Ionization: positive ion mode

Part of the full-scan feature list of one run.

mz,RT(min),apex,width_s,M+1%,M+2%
650.664,15.95,2.9e1,15,-,-
186.981,15.95,2.8e1,17,-,-
658.635,15.95,2.6e1,5,-,-
605.586,15.95,2.1e1,4,-,-
482.493,15.95,1.4e1,7,-,-
286.918,15.95,1.3e1,3,-,-
663.463,15.95,1.2e1,4,-,-
146.981,15.96,3.3e1,5,-,-
273.174,15.96,1.5e1,7,-,-
105.956,15.96,1.4e1,10,-,-
483.484,15.96,7.1e0,3,-,-
223.993,15.97,3.5e1,4,26,-
609.618,15.97,3.0e1,5,-,-
596.618,15.97,2.6e1,4,-,-
101.010,15.97,1.5e1,5,-,-
510.492,15.97,1.4e1,3,-,-
610.622,15.97,3.5e1,12,-,-
284.920,15.97,2.9e1,3,-,-
553.556,15.97,2.8e1,16,-,-
285.294,15.97,2.3e1,3,-,-
680.711,15.97,2.2e1,5,-,-
635.642,15.97,1.9e1,9,-,-
927.243,15.97,1.8e1,5,83,-
593.580,15.98,2.9e1,6,-,-
614.578,15.98,2.2e1,5,-,-
413.282,15.98,1.8e1,6,-,-
494.460,15.98,1.6e1,4,-,-
507.473,15.98,1.4e1,6,-,-
657.575,15.98,1.2e1,4,-,-
518.473,15.99,1.2e1,3,-,-
590.561,16.00,3.6e1,12,-,-
602.573,16.00,2.9e1,8,-,-
549.518,16.00,2.2e1,19,-,-
540.558,16.01,3.4e1,4,-,-
605.572,16.01,2.4e1,5,-,-
115.970,16.01,1.5e1,4,-,-
687.660,16.01,1.1e1,6,-,-
733.709,16.01,7.1e0,4,-,-
576.554,16.02,3.4e1,7,-,-
630.603,16.02,2.8e1,6,-,-
586.543,16.02,2.1e1,3,-,-
597.608,16.02,1.6e1,6,-,-
165.995,16.02,1.3e1,8,-,-
293.291,16.02,1.3e1,5,-,-
629.571,16.02,9.5e0,3,-,-
562.536,16.02,3.4e1,16,56,-
634.629,16.02,3.2e1,6,-,-
579.572,16.02,2.7e1,11,-,-
600.556,16.02,2.3e1,4,-,-
623.644,16.02,2.1e1,7,-,-
573.526,16.02,1.1e1,3,-,-
667.671,16.02,1.0e1,4,-,-
624.653,16.03,2.9e1,7,-,-
284.916,16.03,2.6e1,4,-,-
245.884,16.03,2.4e1,7,-,-
690.684,16.03,2.3e1,4,-,-
688.690,16.03,1.7e1,3,-,-
561.508,16.03,1.6e1,3,-,-
142.992,16.03,1.5e1,3,-,-
149.026,16.03,1.5e1,10,-,-
654.601,16.03,1.4e1,4,-,-
250.180,16.03,1.2e1,4,-,-
670.643,16.03,1.1e1,3,-,-
110.021,16.03,1.1e1,11,-,-
540.549,16.04,3.4e1,5,-,-
510.503,16.04,2.2e1,6,-,-
100.016,16.04,2.1e1,13,-,-
565.550,16.04,1.9e1,5,-,-
124.090,16.04,1.1e1,4,-,-
581.586,16.05,3.2e1,6,-,-
574.525,16.05,2.0e1,6,-,-
621.624,16.05,2.0e1,4,-,-
512.513,16.05,1.9e1,4,-,-
525.513,16.06,2.2e1,4,-,-
496.491,16.06,1.5e1,7,-,-
545.482,16.06,9.1e0,5,-,-
607.596,16.07,2.9e1,6,-,-
522.514,16.07,2.3e1,5,-,-
141.959,16.07,2.1e1,6,-,-
140.998,16.08,3.4e1,8,-,-
556.579,16.08,2.0e1,5,-,-
661.643,16.08,1.4e1,7,-,-
643.595,16.08,1.3e1,8,-,-
665.681,16.08,1.2e1,3,-,-
504.450,16.08,6.8e0,6,-,-
610.639,16.08,2.4e1,5,-,-
687.628,16.08,1.0e1,4,-,-
633.623,16.09,2.0e1,12,-,-
145.959,16.09,1.9e1,12,-,-
115.966,16.09,1.7e1,8,-,-
535.503,16.09,1.3e1,6,-,-
608.607,16.10,3.3e1,2,-,-
284.921,16.10,2.0e1,11,-,-
569.605,16.10,1.8e1,4,-,-
647.649,16.10,1.3e1,5,-,-
505.446,16.10,9.1e0,7,-,-
674.661,16.11,2.5e1,5,-,-
102.129,16.11,2.3e1,14,-,-
600.555,16.11,1.7e1,4,-,-
480.448,16.11,1.1e1,5,-,-
138.986,16.11,8.4e0,6,-,-
713.655,16.11,7.1e0,5,-,-
622.631,16.12,3.3e1,5,-,-
596.616,16.12,2.6e1,8,-,-
223.989,16.12,2.6e1,5,-,-
588.555,16.12,2.2e1,7,-,-
676.682,16.12,2.1e1,7,-,-
112.520,16.12,2.0e1,7,-,-
136.023,16.12,1.7e1,5,-,-
651.657,16.12,1.2e1,4,-,-
511.508,16.13,1.8e1,4,-,-
716.734,16.13,1.1e1,2,-,-
567.574,16.13,2.3e1,6,-,-
102.132,16.13,2.3e1,5,-,-
498.500,16.13,1.4e1,6,-,-
714.680,16.13,1.2e1,4,-,-
668.620,16.13,1.2e1,6,-,-
655.618,16.13,9.4e0,5,-,-
178.989,16.13,4.1e0,4,-,-
554.571,16.14,3.4e1,5,-,-
496.497,16.14,2.7e1,3,-,-
406.339,16.14,2.6e1,4,-,-
574.537,16.14,2.2e1,6,-,-
637.661,16.14,1.6e1,4,-,-
384.346,16.14,1.1e1,3,-,-
621.629,16.15,2.7e1,4,-,-
666.676,16.15,2.3e1,8,-,-
560.516,16.15,2.3e1,6,-,-
520.491,16.15,1.8e1,5,-,-
413.270,16.15,1.5e1,7,-,-
157.088,16.15,9.1e0,6,-,-
665.645,16.16,1.6e1,6,-,-
539.552,16.16,1.4e1,4,-,-
671.621,16.16,1.1e1,4,-,-
548.525,16.17,3.0e1,6,-,-
662.664,16.17,2.9e1,7,-,-
103.958,16.17,2.6e1,14,-,-
537.527,16.17,1.9e1,4,-,-
215.124,16.17,1.5e1,4,-,-
638.650,16.18,3.1e1,5,59,-
550.529,16.18,3.0e1,5,-,-
532.495,16.18,1.3e1,4,-,-
555.601,16.18,1.2e1,4,-,-
542.462,16.18,8.1e0,5,-,-
494.809,16.18,6.1e0,3,-,-
634.631,16.19,3.4e1,14,-,-
588.548,16.19,2.6e1,9,-,-
170.095,16.19,1.4e1,5,-,-
581.579,16.19,2.9e1,5,-,-
536.522,16.19,2.8e1,6,-,-
658.624,16.19,1.9e1,6,-,-
665.673,16.19,1.6e1,5,-,-
142.994,16.19,1.5e1,7,-,-
626.654,16.19,1.4e1,5,-,-
546.506,16.20,1.7e1,6,-,-
509.502,16.20,1.5e1,3,-,-
697.687,16.20,8.9e0,5,-,-
622.623,16.21,3.6e1,8,-,-
576.561,16.21,3.0e1,9,-,-
610.629,16.21,2.7e1,7,-,-
579.562,16.21,2.6e1,8,-,-
675.637,16.21,1.3e1,4,-,-
105.959,16.21,1.1e1,5,-,-
716.221,16.21,8.1e0,5,-,-
568.587,16.22,3.5e1,6,-,-
644.609,16.22,2.6e1,6,-,-
537.534,16.22,1.9e1,6,-,-
182.188,16.22,1.9e1,5,-,-
663.668,16.22,1.8e1,6,-,-
641.542,16.22,8.3e0,5,-,-
158.966,16.22,6.1e0,6,-,-
616.586,16.23,3.0e1,10,-,-
619.599,16.23,2.9e1,7,-,-
534.507,16.23,1.8e1,4,-,-
453.784,16.23,1.5e1,4,-,-
598.620,16.23,1.3e1,4,-,-
228.193,16.23,8.1e0,3,-,-
535.505,16.24,1.4e1,11,-,-
171.153,16.24,1.2e1,4,-,-
140.998,16.24,3.3e1,4,-,-
635.624,16.24,2.1e1,5,-,-
633.611,16.24,2.0e1,5,-,-
720.729,16.24,1.4e1,6,-,-
110.018,16.24,9.1e0,4,-,-
644.215,16.25,3.4e1,2,-,-
624.655,16.25,2.3e1,5,-,-
560.519,16.25,1.9e1,6,-,-
674.656,16.25,1.7e1,5,-,-
615.570,16.25,1.7e1,11,-,-
581.590,16.26,3.4e1,7,-,-
648.651,16.26,3.1e1,5,-,-
518.470,16.26,1.1e1,4,-,-
186.985,16.27,2.0e1,14,-,-
701.663,16.27,7.4e0,4,-,-
538.530,16.28,3.1e1,10,-,-
574.533,16.28,3.0e1,8,-,-
406.333,16.28,2.3e1,6,-,-
569.577,16.28,2.0e1,9,-,-
512.516,16.28,1.8e1,10,-,-
622.635,16.29,3.2e1,8,-,-
650.667,16.29,3.0e1,4,-,-
607.596,16.29,2.8e1,16,-,-
604.587,16.29,2.8e1,4,-,-
273.174,16.29,2.6e1,4,-,-
591.580,16.29,2.2e1,5,-,-
170.096,16.29,1.3e1,5,-,-
112.089,16.29,1.1e1,4,-,-
524.519,16.30,3.1e1,3,-,-
510.503,16.30,2.4e1,4,-,-
664.674,16.30,2.3e1,4,-,-
522.511,16.30,2.2e1,4,-,-
534.511,16.30,2.0e1,4,-,-
284.915,16.30,1.5e1,5,-,-
702.687,16.30,1.4e1,7,-,-
142.999,16.30,9.0e0,6,-,-
640.610,16.30,1.4e1,4,-,-
414.277,16.30,7.1e0,4,-,-
630.596,16.31,3.5e1,4,-,-
562.533,16.31,3.3e1,5,-,-
550.538,16.31,3.2e1,18,-,-
103.963,16.31,2.2e1,3,-,-
649.623,16.31,1.5e1,4,-,-
112.112,16.31,7.3e0,4,-,-
199.186,16.31,6.0e0,2,-,-
564.542,16.32,3.2e1,3,-,-
548.520,16.32,2.4e1,6,-,-
651.684,16.32,1.3e1,3,-,-
492.457,16.32,8.1e0,4,-,-
526.547,16.33,2.6e1,3,-,-
607.610,16.33,2.4e1,5,-,-
136.027,16.33,1.4e1,4,-,-
101.509,16.33,1.2e1,6,-,-
111.522,16.34,3.3e1,8,-,-
552.557,16.34,3.2e1,4,-,-
619.608,16.34,2.2e1,9,-,-
647.620,16.34,1.4e1,2,-,-
742.717,16.34,1.3e1,5,-,-
105.958,16.34,8.1e0,4,-,-
662.647,16.35,2.4e1,5,-,-
591.569,16.35,2.2e1,3,-,-
732.741,16.35,1.2e1,7,-,-
531.471,16.35,9.3e0,5,-,-
355.282,16.35,8.9e0,4,-,-
354.296,16.35,5.1e0,3,-,-
554.565,16.35,3.2e1,10,-,-
609.617,16.35,2.3e1,5,-,-
546.509,16.35,1.4e1,5,-,-
541.535,16.35,1.1e1,4,-,-
565.554,16.36,2.5e1,8,-,-
600.542,16.36,2.0e1,3,-,-
613.564,16.36,1.8e1,5,-,-
113.018,16.36,1.4e1,6,-,-
631.601,16.36,1.4e1,4,-,-
284.919,16.36,1.1e1,4,-,-
690.693,16.37,2.1e1,3,-,-
666.676,16.37,1.9e1,4,-,-
544.472,16.37,1.1e1,6,-,-
143.961,16.38,2.8e1,17,-,-
716.700,16.38,1.0e1,2,-,-
142.989,16.38,9.1e0,4,-,-
140.996,16.39,2.7e1,9,-,-
243.894,16.39,2.5e1,3,-,-
706.700,16.39,1.5e1,4,-,-
620.620,16.40,3.5e1,4,-,-
592.575,16.40,3.4e1,3,-,-
273.174,16.40,2.6e1,5,-,-
182.193,16.40,2.4e1,12,-,-
686.659,16.40,1.6e1,2,-,-
928.247,16.40,1.1e1,9,-,-
627.566,16.40,1.1e1,5,-,-
648.653,16.41,3.4e1,3,-,-
610.627,16.41,2.6e1,9,-,-
678.684,16.41,1.9e1,5,-,-
147.935,16.41,1.4e1,7,-,-
543.500,16.41,8.1e0,4,-,-
579.563,16.41,3.0e1,4,-,-
591.563,16.41,2.9e1,6,-,-
674.660,16.41,2.1e1,5,-,-
115.964,16.41,7.1e0,4,-,-
793.576,16.42,1.4e1,5,-,-
588.552,16.43,2.2e1,4,-,-
243.884,16.43,2.1e1,3,-,-
215.127,16.43,1.7e1,4,-,-
529.427,16.43,6.1e0,3,-,-
110.020,16.43,6.1e0,4,-,-
602.559,16.44,2.4e1,10,-,-
615.564,16.44,2.2e1,4,-,-
182.962,16.44,1.8e1,3,-,-
185.117,16.44,9.1e0,5,-,-
414.272,16.44,6.6e0,4,-,-
384.346,16.44,6.1e0,3,-,-
724.656,16.44,5.1e0,7,-,-
624.200,16.45,3.0e1,5,-,-
632.607,16.45,2.9e1,6,-,-
630.600,16.45,2.8e1,12,-,-
547.510,16.45,1.2e1,4,-,-
640.211,16.45,1.2e1,7,-,-
494.470,16.45,1.1e1,6,-,-
596.608,16.46,3.6e1,11,-,-
613.181,16.46,2.7e1,9,-,-
443.338,16.46,1.6e1,3,-,-
105.954,16.46,1.5e1,3,-,-
569.571,16.46,1.3e1,6,-,-
494.820,16.46,1.2e1,3,-,-
494.478,16.46,1.2e1,6,-,-
112.089,16.46,1.0e1,8,-,-
103.959,16.46,2.8e1,14,-,-
595.591,16.47,2.4e1,4,-,-
565.558,16.47,1.9e1,3,-,-
562.539,16.48,3.3e1,13,-,-
618.601,16.48,2.9e1,4,-,-
582.600,16.48,2.8e1,5,-,-
593.572,16.48,2.7e1,4,-,-
413.269,16.48,2.1e1,4,-,-
589.550,16.49,2.0e1,4,-,-
284.913,16.49,1.3e1,4,-,-
142.989,16.49,1.0e1,5,-,-
519.480,16.49,1.0e1,7,-,-
714.699,16.49,1.0e1,5,-,-
129.991,16.49,6.6e0,3,-,-
603.573,16.50,2.4e1,4,-,-
605.582,16.50,2.4e1,16,-,-
573.517,16.50,1.0e1,5,-,-
611.633,16.50,1.0e1,5,-,-
634.633,16.51,3.2e1,8,-,-
523.507,16.51,1.6e1,5,-,-
623.640,16.51,1.4e1,4,-,-
541.565,16.51,1.0e1,6,-,-
100.078,16.51,5.1e0,4,-,-
632.621,16.52,3.5e1,5,-,-
650.663,16.52,2.7e1,9,-,-
453.793,16.52,1.6e1,5,-,-
182.967,16.52,1.5e1,5,-,-
576.541,16.52,2.3e1,6,-,-
658.634,16.52,2.0e1,4,-,-
664.665,16.52,2.0e1,2,-,-
705.693,16.52,8.1e0,5,-,-
149.934,16.52,7.1e0,4,-,-
102.130,16.53,3.2e1,16,-,-
391.294,16.53,1.9e1,3,-,-
672.636,16.53,1.7e1,4,-,-
691.668,16.53,1.6e1,5,-,-
653.601,16.53,1.2e1,3,-,-
301.149,16.53,1.0e1,7,-,-
577.557,16.54,2.3e1,10,-,-
498.501,16.54,1.6e1,9,-,-
331.224,16.54,6.1e0,4,-,-
554.564,16.55,2.6e1,4,-,-
602.577,16.55,1.9e1,5,-,-
680.633,16.55,1.4e1,6,-,-
620.453,16.55,5.1e0,3,-,-
566.568,16.56,3.4e1,13,-,-
593.596,16.56,2.1e1,4,-,-
243.887,16.56,1.7e1,5,-,-
170.100,16.56,1.7e1,5,-,-
157.087,16.56,1.1e1,11,-,-
509.483,16.56,9.1e0,6,-,-
608.616,16.57,3.4e1,4,-,-
273.170,16.57,2.9e1,4,-,-
182.192,16.57,2.8e1,12,-,-
112.088,16.57,1.4e1,6,-,-
124.091,16.57,8.4e0,4,-,-
662.644,16.57,2.4e1,6,-,-
584.620,16.57,9.9e0,4,-,-
527.524,16.57,8.3e0,4,-,-
638.653,16.58,2.6e1,6,-,-
660.639,16.58,2.3e1,3,-,-
103.957,16.58,2.0e1,4,-,-
102.083,16.58,1.8e1,4,-,-
624.190,16.58,8.1e0,4,-,-
406.331,16.59,2.2e1,3,-,-
678.686,16.59,2.0e1,6,-,-
647.641,16.59,1.6e1,6,-,-
145.969,16.59,1.5e1,3,-,-
141.969,16.59,1.4e1,5,-,-
484.476,16.59,1.2e1,4,-,-
604.586,16.60,3.0e1,3,-,-
539.538,16.60,2.1e1,4,-,-
556.565,16.60,1.6e1,4,-,-
644.617,16.61,2.3e1,3,-,-
170.098,16.61,1.4e1,4,-,-
520.503,16.62,1.3e1,10,-,-
584.598,16.62,1.1e1,5,-,-
606.603,16.63,3.4e1,6,-,-
645.615,16.63,1.3e1,5,-,-
601.557,16.63,1.2e1,5,-,-
682.635,16.63,1.1e1,11,-,-
552.554,16.64,2.9e1,8,-,-
564.543,16.64,2.8e1,4,-,-
582.590,16.64,2.3e1,4,-,-
595.598,16.64,2.3e1,5,-,-
575.540,16.64,2.2e1,7,-,-
554.564,16.64,2.2e1,5,-,-
265.967,16.64,1.1e1,4,-,-
103.960,16.65,2.6e1,8,-,-
563.528,16.65,2.0e1,3,-,-
139.989,16.65,1.8e1,7,-,-
674.666,16.65,1.7e1,3,-,-
261.151,16.65,1.6e1,4,-,-
692.705,16.65,1.6e1,4,-,-
